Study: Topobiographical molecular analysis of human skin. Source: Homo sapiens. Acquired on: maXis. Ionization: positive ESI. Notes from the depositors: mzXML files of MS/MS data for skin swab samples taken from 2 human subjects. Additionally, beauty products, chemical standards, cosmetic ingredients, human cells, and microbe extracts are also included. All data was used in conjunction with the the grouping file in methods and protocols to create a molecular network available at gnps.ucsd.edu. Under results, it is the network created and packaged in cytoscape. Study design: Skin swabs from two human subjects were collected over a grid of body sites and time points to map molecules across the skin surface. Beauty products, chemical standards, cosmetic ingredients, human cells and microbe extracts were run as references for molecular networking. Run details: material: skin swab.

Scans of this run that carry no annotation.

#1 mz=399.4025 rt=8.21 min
strong (>30%): 381.351
medium (5-30%): 382.358 95.085 145.099 255.205 241.199 397.339 187.145 173.132 159.116 161.130 105.070 203.165 119.082 144.097 111.115 177.129 261.255 135.121 149.133 203.186 297.256 115.057 165.162 217.200 99.081 123.120 311.275

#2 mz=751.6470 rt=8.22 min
strong (>30%): 749.483 749.409 173.154 115.111 117.090
medium (5-30%): 737.646 744.559 337.105 746.385 231.196 227.198 385.783 102.066 143.963 171.099 747.651 116.114 261.711 270.230 273.206 331.226 356.786 688.704

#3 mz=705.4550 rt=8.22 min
strong (>30%): 365.136 585.435
medium (5-30%): 366.140 586.435 239.081 703.499 142.936 265.101 605.460 313.281 261.108 249.226 283.122 257.017 287.147 161.099 229.144 364.192 164.088 420.246 604.442 163.072 334.778 358.274 457.935 513.373 696.018 423.239

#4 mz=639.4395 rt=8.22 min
strong (>30%): 559.417 560.423
medium (5-30%): 561.422 311.220 628.953 637.462
weak (<5%): 636.450 272.191 621.553 127.159 538.456 196.117 629.965 165.090 133.088 177.162 207.141 483.409 560.348 257.243 268.246 555.469 293.206 355.799 144.080 168.090 179.015 218.105

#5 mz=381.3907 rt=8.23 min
strong (>30%): 119.084 145.100 159.117 133.100 163.149 105.070 111.119 123.118 128.059 275.266 241.196 107.082 142.082 151.143 261.256 161.134 143.082 271.241 201.161 302.297
medium (5-30%): 323.229 95.083 311.264 131.085 132.094 233.230 171.115 205.191

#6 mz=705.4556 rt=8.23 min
strong (>30%): 585.430 365.133 586.433 366.139
medium (5-30%): 703.487 405.300 285.115 703.608 587.430 605.448 273.176 703.700 142.939 125.098 137.058 141.114 212.051 280.177 293.222 449.313 604.441 702.590 117.072 265.108 234.134 287.153 307.186 257.240

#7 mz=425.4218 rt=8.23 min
strong (>30%): 205.193 245.226 407.368 123.116 408.372 217.193 147.114 423.324 215.182 163.147 203.178 105.068 161.134 95.086 107.088 341.198 231.207 271.236 257.228
medium (5-30%): 177.165 188.013 219.211 243.211 395.234 343.193 379.213 286.254 382.225

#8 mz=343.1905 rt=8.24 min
strong (>30%): 163.075 105.032
medium (5-30%): 164.081 162.906 165.083 242.189 279.240 127.110 193.016 124.159 104.971 127.081 140.984 149.093 243.093 341.127
weak (<5%): 324.229 309.233 323.227

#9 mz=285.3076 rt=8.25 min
strong (>30%): 103.075 215.203 247.236 187.170 117.089 110.102 153.122 219.196 233.119 111.116 173.156 101.060 109.103 187.144 221.208 229.213 132.110 135.114 177.162 203.106 263.890 265.003 269.136 283.181 107.086 115.075 265.253 137.134

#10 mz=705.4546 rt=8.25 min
strong (>30%): 585.434 365.138 366.137
medium (5-30%): 586.439 337.107 287.148 142.939 605.464 604.436 195.063 237.072 283.115 541.408 703.516 121.099 149.135 497.367 601.419 365.225 625.492 288.151 587.451 703.423 309.188 439.313 327.236 702.506 309.274

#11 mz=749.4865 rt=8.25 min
strong (>30%): 629.457 117.093 173.153 630.462 269.721 649.484 747.517 233.176 298.739 647.468
medium (5-30%): 747.460 175.132 648.467 743.059 231.193 715.589 743.553 289.238 365.140 301.213 405.322 650.473 299.243 309.275 661.344 232.195 327.765 469.358

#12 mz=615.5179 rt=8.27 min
strong (>30%): 177.110 309.275 428.361 105.069 143.110 609.422 145.096 605.856 607.442 111.044 156.111 291.193 439.355 297.319 323.202 329.264 612.211 613.464 113.134 135.090 365.145 133.084 270.194 274.262 335.190 337.195 351.197 417.284

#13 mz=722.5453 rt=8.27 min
strong (>30%): 642.517
medium (5-30%): 643.515 283.254 644.525 625.482 719.465 720.461 387.202 337.099 647.458 381.109 513.357 720.653 155.139 192.116 365.144 391.203 531.396 551.395 167.110 223.131 531.350 687.020 101.096 133.086 141.109 165.088 276.750

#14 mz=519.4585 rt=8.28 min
strong (>30%): 510.891 511.391 513.372
medium (5-30%): 173.153 511.895 272.195 513.871 115.113 311.296 214.151 347.278 298.741 447.301 517.338 251.182 330.253 233.169 327.763 496.325 174.152 356.789 188.108 231.196 241.194 348.282 357.785 489.989 513.098

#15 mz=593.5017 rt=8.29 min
strong (>30%): 585.430 584.920 591.435 285.192
medium (5-30%): 583.221 561.375 124.076 281.133 591.277 133.085 136.084 183.103 233.080 275.280 485.296 117.095 127.074 177.118 280.161 299.264 377.208 385.361 433.296 437.345 510.067 587.912 588.427 91.053

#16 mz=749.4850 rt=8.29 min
strong (>30%): 629.456 173.153 298.738 630.463 347.276 269.719 231.197 115.112 243.173 405.321 214.155 365.132 232.200 743.067 301.711 301.226 743.561 299.240 647.464 233.178 272.197 386.322 117.089 744.078
medium (5-30%): 175.129 118.098 487.321 249.154

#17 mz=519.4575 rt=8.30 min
strong (>30%): 510.891 511.396 513.369 173.154
medium (5-30%): 115.111 117.090 511.896 269.718 243.179 214.154 513.870 514.370 231.197 512.405 174.159 449.316 298.737 299.238 289.237 270.222 272.195 175.132 517.377 233.177 241.200 328.251 347.285 463.367

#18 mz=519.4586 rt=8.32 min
strong (>30%): 510.891 511.391 513.365
medium (5-30%): 513.871 231.196 511.896 173.155 175.133 117.091 115.111 269.717 298.742 512.398 185.137 272.191 241.199 233.177 272.698 299.242 214.156 311.218 159.139 193.139 177.088 313.188 255.156 389.246 514.369

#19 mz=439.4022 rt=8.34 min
strong (>30%): 109.099 149.095 121.100 107.085 95.087 159.115 233.083 165.164 135.115 224.166 91.055 309.212 131.093 135.086 199.107 233.152 295.043 123.080 175.109
medium (5-30%): 123.117 133.099 150.103 214.167 270.246 317.954 426.456 145.093 244.210

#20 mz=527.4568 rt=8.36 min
strong (>30%): 519.388 518.886 524.361 524.863 521.359 525.364
medium (5-30%): 525.866 245.142 519.893 522.366 524.503 341.300 511.409 525.481 221.128 270.274 392.738 144.080 525.562 341.348 261.117 516.292 175.028 521.871 271.319 143.107 196.128 295.689

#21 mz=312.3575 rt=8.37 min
strong (>30%): 149.058
medium (5-30%): 177.123 310.143 142.058 163.147 275.201 163.114 105.031 213.859 279.206 138.126 154.068 293.147 275.277

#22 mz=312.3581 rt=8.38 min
strong (>30%): 149.059 105.031
medium (5-30%): 257.186 293.277 177.162 289.689 216.186 215.184 163.147 182.159 277.144 181.114 211.101 286.691 275.267 295.303 310.318 167.140 191.183 275.194 310.119 310.206 165.130 183.100 193.159

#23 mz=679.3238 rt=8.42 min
strong (>30%): 365.134 337.104
medium (5-30%): 366.139 338.103 677.473 677.507 283.263 361.231 367.149 675.421 339.107 214.153 235.166
weak (<5%): 109.062 253.215 142.091 299.245 452.860 675.476 97.063 101.060 125.065 676.077 371.081 478.369 510.390 270.707 386.306

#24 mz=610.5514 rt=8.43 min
strong (>30%): 594.482 340.287 607.483 608.499 596.523 313.313 578.530 161.137 369.208 593.453 491.310 554.321 285.215 87.044 96.094 176.098 291.136 350.210 385.240 338.291 339.187 477.352 155.111 358.297 119.085 250.257 299.225 309.191

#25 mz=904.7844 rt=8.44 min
strong (>30%): 887.679 609.365 158.002 441.258 902.670 337.238 133.089 177.104 901.620 285.253 293.216 461.311 170.092 831.546 851.602 901.140 117.091 145.101 177.125 322.223 383.295 387.358 503.764 513.359 565.486 593.487 630.419 643.425

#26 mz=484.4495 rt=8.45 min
strong (>30%): 211.132 193.124
medium (5-30%): 133.101 212.136 99.043 175.109 105.070 147.121 135.116 165.131 101.058 194.126 129.054 157.099
weak (<5%): 151.114 289.212 111.080 213.137 109.064 121.064 268.266 109.098 113.062 134.110 445.415 481.809 103.051 145.101

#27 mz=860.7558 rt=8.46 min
strong (>30%): 549.379 365.132 490.354 405.228 263.171 843.648 858.610 233.165 428.286 290.173 489.352 181.080 187.003 214.150 519.287 117.089 177.875 268.262 279.200 635.456 766.003 135.116 171.102 185.161 325.175 416.261 519.357 611.532

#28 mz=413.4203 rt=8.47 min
strong (>30%): 395.366 411.362 396.370
medium (5-30%): 177.126 159.117 273.224 131.089 119.087 144.094 191.140 188.152 139.150 143.087 173.132 95.087 248.241 259.204 215.186 117.070 301.141 198.143 205.159 242.204 139.080 145.102 157.097 165.162 107.085

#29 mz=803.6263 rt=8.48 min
strong (>30%): 413.267 414.267
medium (5-30%): 415.274 301.135 149.025 338.108
weak (<5%): 365.137 801.526 231.135 439.346 456.303 253.114 323.159 551.432 181.114 249.169 525.326 560.400 195.135 648.443 272.253 283.268 389.270 391.280 412.719 413.390 109.099 167.035

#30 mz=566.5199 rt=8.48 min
strong (>30%): 563.431 549.426 211.126 551.449 259.167 311.252 463.427 505.407 123.122 183.218 221.152 369.356 103.077 310.066 335.011 563.353 563.492 251.204 292.253 296.193 308.290 419.369 531.505 97.102 98.962 173.139 209.111 231.201

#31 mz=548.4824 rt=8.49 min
strong (>30%): 539.910 540.413 542.393
medium (5-30%): 173.153 540.917 117.090 115.112 269.721 337.102 542.893 175.129 357.278 231.195 233.182 270.222 543.385 243.174 185.137 298.740 295.223 541.413 232.198 347.280 214.155 348.277 289.234 277.217 272.196

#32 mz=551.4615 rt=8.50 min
strong (>30%): 540.415 548.929 548.421 539.914 549.427 295.228 540.917 542.391 173.154
medium (5-30%): 542.893 214.153 117.089 298.741 543.386 233.172 115.111 548.506 231.194 174.156 269.719 543.896 328.267 277.216 549.505 371.241 301.214 347.282 241.201

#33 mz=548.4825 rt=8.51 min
strong (>30%): 539.913 540.412 173.153
medium (5-30%): 542.388 269.718 542.893 115.111 540.916 298.740 117.089 231.194 541.415 174.156 243.176 270.218 233.176 327.760 289.237 330.233 543.389 277.213 175.132 429.276 214.155 295.230 337.099 330.735 291.219

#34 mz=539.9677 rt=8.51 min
strong (>30%): 173.153 269.719 537.579 231.194 115.112 289.236 243.172 233.175
medium (5-30%): 536.578 214.152 538.452 117.090 175.131 241.199 327.760 272.198 298.740 270.220 261.207 291.218 301.729 309.231 299.259 359.284 347.276 521.410 301.231 234.174

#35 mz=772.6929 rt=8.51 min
strong (>30%): 755.586 756.590 133.088 135.081 718.517 227.199 137.111 365.136 309.196 366.785 181.050 345.290 459.336 491.368 739.548 397.247 431.315 737.572 290.288 400.344 362.203 372.250 377.814 770.549 243.174 771.063 152.083 229.195

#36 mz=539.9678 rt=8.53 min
strong (>30%): 173.153 115.111 243.173 536.575 537.578 269.718 289.233 298.742 214.155 231.192 175.131 270.221 233.175 117.089 299.244 347.276 174.157
medium (5-30%): 327.764 538.449 405.316 463.361 415.336 503.372 251.191 301.220 414.823 537.379 385.809

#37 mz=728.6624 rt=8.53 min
strong (>30%): 711.566 712.569 337.105 521.378 133.085 385.368 725.592 453.249 726.512
medium (5-30%): 227.124 177.112 265.163 397.246 221.145 297.315 270.233 363.176 691.465 227.180 526.872 123.942 397.199 157.079 158.079 182.146 250.149 398.250 522.409

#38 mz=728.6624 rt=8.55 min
strong (>30%): 337.100 712.557 338.110 711.546 227.124 341.331 133.085 365.130 713.555 328.788 123.118 263.119 568.484 724.990 726.598 117.087 134.106 190.126 107.090 333.204 521.380 131.088 192.141 245.117 301.205 347.209 399.373 478.360

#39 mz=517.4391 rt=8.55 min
strong (>30%): 261.147 515.370 275.167 145.098 227.203 259.147 287.247 177.088 253.218 279.229 482.386 188.149 254.222 262.255 335.295 151.155 213.167 267.062 433.817 497.415 341.303 481.385 313.275

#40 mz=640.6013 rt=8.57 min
strong (>30%): 623.508 624.513
medium (5-30%): 371.227 625.513 385.370 309.287 637.526 133.088 605.487 177.109 337.107 265.168 341.339 183.102 137.102 227.124 638.465 301.228 366.887 621.482 637.444 285.165 427.828 619.577 309.190 334.287 580.482 115.081

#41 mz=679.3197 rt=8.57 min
strong (>30%): 365.134 337.103
medium (5-30%): 366.138 338.105 283.263 173.156 284.266 677.479 233.173
weak (<5%): 367.135 237.119 359.234 489.408 513.877 676.600 228.185 233.140 632.396 127.074 366.190 449.372 144.079 321.239 323.266 141.114 239.178 281.193 309.275

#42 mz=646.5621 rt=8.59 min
strong (>30%): 337.103 643.463 309.271 644.461 215.172 642.540 265.261 139.118 323.284 333.176 185.129 214.153 314.280 215.146 307.261 644.939 204.150 239.245 325.124 366.297 233.174 355.172 373.235 596.486 610.941 629.944 123.080 141.112

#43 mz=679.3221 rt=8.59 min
strong (>30%): 365.135 337.105
medium (5-30%): 366.138 283.262 338.107 677.447 676.609 367.142
weak (<5%): 339.115 377.115 399.365 410.150 560.762 659.992 677.593 107.090 131.086 197.123 203.162 113.075 284.271 311.282 319.189 495.377 641.414 662.610 95.085 121.068

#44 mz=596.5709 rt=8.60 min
strong (>30%): 579.483 580.482
medium (5-30%): 327.202 133.086 177.113 341.341 581.492 385.367 265.166 221.139 309.194 386.370
weak (<5%): 253.285 328.202 141.114 179.120 578.483 593.501 582.481 280.259 298.314 310.191 491.432 155.178 594.533 117.089 283.174 293.175

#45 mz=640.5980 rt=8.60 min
strong (>30%): 423.367 623.513 309.278 638.545 133.085 371.232 177.120 624.507 638.463 155.104 637.447 133.100 211.094 261.204 299.242 338.247 552.398 341.345 347.191 95.047 221.146 337.105 382.353 405.352 622.476 251.195 273.148 365.130

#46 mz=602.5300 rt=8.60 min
strong (>30%): 365.134 411.361 412.359 206.143 438.239 600.449 243.170 284.267 157.104 189.890 207.138 272.703 293.202 305.993 301.171 323.277
medium (5-30%): 291.156 309.254 351.196 447.347 487.325 253.247 269.997 582.496 275.158 519.432 531.450 560.550

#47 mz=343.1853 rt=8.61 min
strong (>30%): 163.075 105.033
medium (5-30%): 106.039 164.080 341.373 91.953 107.973 141.107 187.120 104.060 132.089 309.195 341.277

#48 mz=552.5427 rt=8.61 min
strong (>30%): 535.454 536.460
medium (5-30%): 177.110 283.172 133.087 134.089 284.177 295.190 385.372 265.165 134.119 185.132 196.115 214.159 253.304 532.507 404.480 470.465 243.177 111.079 226.168 272.207 275.244 179.068 195.124 207.186
weak (<5%): 115.111 132.897

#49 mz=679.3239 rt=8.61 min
strong (>30%): 365.135 337.105 366.137
medium (5-30%): 283.260 338.105 676.603 677.475 284.271 339.105
weak (<5%): 301.247 367.142 677.407 405.812 649.471 113.060 225.221 147.122 113.134 247.887 351.204 468.376 644.611 661.986 385.224 578.410 648.093 677.577 677.745

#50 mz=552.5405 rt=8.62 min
strong (>30%): 535.456 536.459
medium (5-30%): 283.176 537.463 133.084 385.369 341.338 177.110 221.140
weak (<5%): 115.116 117.092 125.133 283.287 284.182 535.349 447.403 491.428 538.464 492.452 495.723 111.115 206.146 214.156 229.101 292.875 295.183 447.288 534.489

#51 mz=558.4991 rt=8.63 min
strong (>30%): 556.462 556.389 521.417 167.110 315.276 101.098 154.093 161.131 255.292 538.456 185.120 285.175 309.277 372.212 413.135 136.072 211.111 284.155 471.380 504.406 506.445 525.157 555.437 195.079 211.140 233.070 491.456 504.451
